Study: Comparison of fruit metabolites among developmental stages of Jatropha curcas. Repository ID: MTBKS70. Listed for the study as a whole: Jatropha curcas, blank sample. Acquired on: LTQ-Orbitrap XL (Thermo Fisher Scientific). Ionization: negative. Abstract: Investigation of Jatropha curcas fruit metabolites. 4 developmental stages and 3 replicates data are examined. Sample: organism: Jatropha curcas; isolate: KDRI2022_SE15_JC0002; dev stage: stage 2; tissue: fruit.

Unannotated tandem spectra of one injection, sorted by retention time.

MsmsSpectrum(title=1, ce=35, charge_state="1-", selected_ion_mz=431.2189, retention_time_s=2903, m_z=[153.018, 171.066], rel_int=[100, 7])

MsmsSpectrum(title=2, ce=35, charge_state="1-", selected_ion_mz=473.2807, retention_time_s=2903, m_z=[205.221, 251.107, 267.211, 401.341, 416.311, 443.313, 444.366, 457.296, 458.278, 459.343], rel_int=[62, 1, 14, 3, 2, 11, 3, 100, 41, 5])

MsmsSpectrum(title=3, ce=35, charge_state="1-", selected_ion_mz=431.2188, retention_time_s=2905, m_z=[152.970, 171.027], rel_int=[100, 6])

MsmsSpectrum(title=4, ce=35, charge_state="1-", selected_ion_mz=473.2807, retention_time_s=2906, m_z=[205.166, 206.123, 267.138, 401.249, 416.274, 443.272, 444.320, 457.300, 458.259, 459.379], rel_int=[67, 7, 14, 3, 2, 12, 3, 100, 45, 7])

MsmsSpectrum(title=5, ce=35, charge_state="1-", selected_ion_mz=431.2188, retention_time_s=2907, m_z=[151.009, 152.996, 171.061, 311.203], rel_int=[1, 100, 8, 1])

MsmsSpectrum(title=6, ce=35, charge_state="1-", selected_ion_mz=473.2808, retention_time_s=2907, m_z=[205.187, 267.206, 268.246, 401.135, 415.211, 443.308, 444.380, 457.284, 458.291, 459.289], rel_int=[60, 13, 2, 3, 2, 13, 2, 100, 46, 5])

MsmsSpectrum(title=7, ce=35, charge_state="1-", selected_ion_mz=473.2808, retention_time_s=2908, m_z=[205.199, 206.256, 267.243, 401.189, 416.228, 443.239, 444.343, 457.234, 458.269, 459.366], rel_int=[69, 5, 16, 3, 2, 13, 3, 100, 42, 5])

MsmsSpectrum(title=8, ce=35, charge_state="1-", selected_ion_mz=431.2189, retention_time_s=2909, m_z=[151.077, 152.977, 170.993], rel_int=[2, 100, 8])

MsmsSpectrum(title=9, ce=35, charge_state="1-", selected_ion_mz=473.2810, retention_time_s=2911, m_z=[205.150, 206.213, 267.131, 401.260, 416.226, 443.235, 444.260, 457.249, 458.235, 459.429], rel_int=[66, 7, 13, 3, 2, 14, 3, 100, 50, 6])

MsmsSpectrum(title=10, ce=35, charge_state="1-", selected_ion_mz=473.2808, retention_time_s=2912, m_z=[205.144, 206.166, 267.167, 401.312, 416.223, 443.266, 444.415, 457.246, 458.259, 459.317], rel_int=[60, 8, 11, 3, 2, 11, 3, 100, 44, 5])

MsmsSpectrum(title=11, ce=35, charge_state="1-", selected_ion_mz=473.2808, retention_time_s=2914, m_z=[205.178, 267.144, 401.219, 415.391, 416.257, 443.326, 444.371, 457.292, 458.282, 459.304], rel_int=[63, 14, 3, 2, 2, 12, 3, 100, 45, 4])

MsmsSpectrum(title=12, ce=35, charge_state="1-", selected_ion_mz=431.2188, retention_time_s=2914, m_z=[151.173, 153.019, 171.048], rel_int=[1, 100, 9])
